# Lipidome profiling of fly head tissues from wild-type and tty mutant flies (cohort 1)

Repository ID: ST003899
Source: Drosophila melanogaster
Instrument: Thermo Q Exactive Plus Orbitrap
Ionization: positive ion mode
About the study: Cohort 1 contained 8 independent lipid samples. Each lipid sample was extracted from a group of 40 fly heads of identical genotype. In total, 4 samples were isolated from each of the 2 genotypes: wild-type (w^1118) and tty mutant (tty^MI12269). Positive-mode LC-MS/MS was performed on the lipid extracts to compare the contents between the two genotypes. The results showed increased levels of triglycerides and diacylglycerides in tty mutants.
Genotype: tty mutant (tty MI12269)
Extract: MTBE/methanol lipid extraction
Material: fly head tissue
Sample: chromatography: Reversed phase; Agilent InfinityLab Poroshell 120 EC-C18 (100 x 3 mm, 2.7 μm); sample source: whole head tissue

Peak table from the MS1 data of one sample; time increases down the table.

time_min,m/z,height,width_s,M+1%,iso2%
11.36,384.355,6.0e4,15,-,-
11.36,918.888,5.3e4,4,95,-
11.36,417.336,4.6e4,12,-,-
11.37,315.232,1.0e5,12,-,-
11.37,526.410,9.6e4,15,35,-
11.37,373.323,7.9e4,10,-,-
11.37,399.326,5.6e4,15,-,-
11.37,349.308,5.0e4,15,-,-
11.38,904.872,4.3e5,8,123,-
11.38,356.292,2.2e5,17,17,-
11.38,306.277,1.1e5,16,-,-
11.38,908.855,8.1e4,7,-,-
11.38,399.265,7.9e4,11,33,-
11.38,427.274,7.0e4,10,-,-
11.38,365.302,6.0e4,27,-,-
11.38,408.360,4.6e4,14,-,-
11.39,301.211,3.5e5,13,-,-
11.39,375.304,9.6e4,15,38,-
11.40,918.416,4.8e4,8,-,-
11.40,905.404,3.2e5,12,-,-
11.40,365.136,2.2e5,21,-,-
11.40,318.324,1.1e5,12,-,-
11.40,375.157,1.0e5,20,35,-
11.40,365.266,1.0e5,11,-,-
11.40,910.359,7.8e4,9,-,-
11.40,580.397,5.9e4,11,-,-
11.40,916.912,5.3e4,5,-,-
11.40,945.445,4.9e4,9,-,-
11.40,391.333,4.7e4,10,-,-
11.41,335.255,1.3e5,10,-,-
11.41,450.279,1.1e5,22,35,-
11.41,330.300,5.9e4,11,-,-
11.42,478.178,3.2e5,12,27,19
11.42,343.284,1.9e5,11,26,-
11.42,354.337,8.6e4,10,-,-
11.42,355.216,8.0e4,11,-,-
11.42,309.315,5.2e4,23,-,-
11.42,304.261,4.6e4,11,-,-
11.43,337.104,2.0e5,21,20,-
11.43,337.310,5.5e4,27,-,-
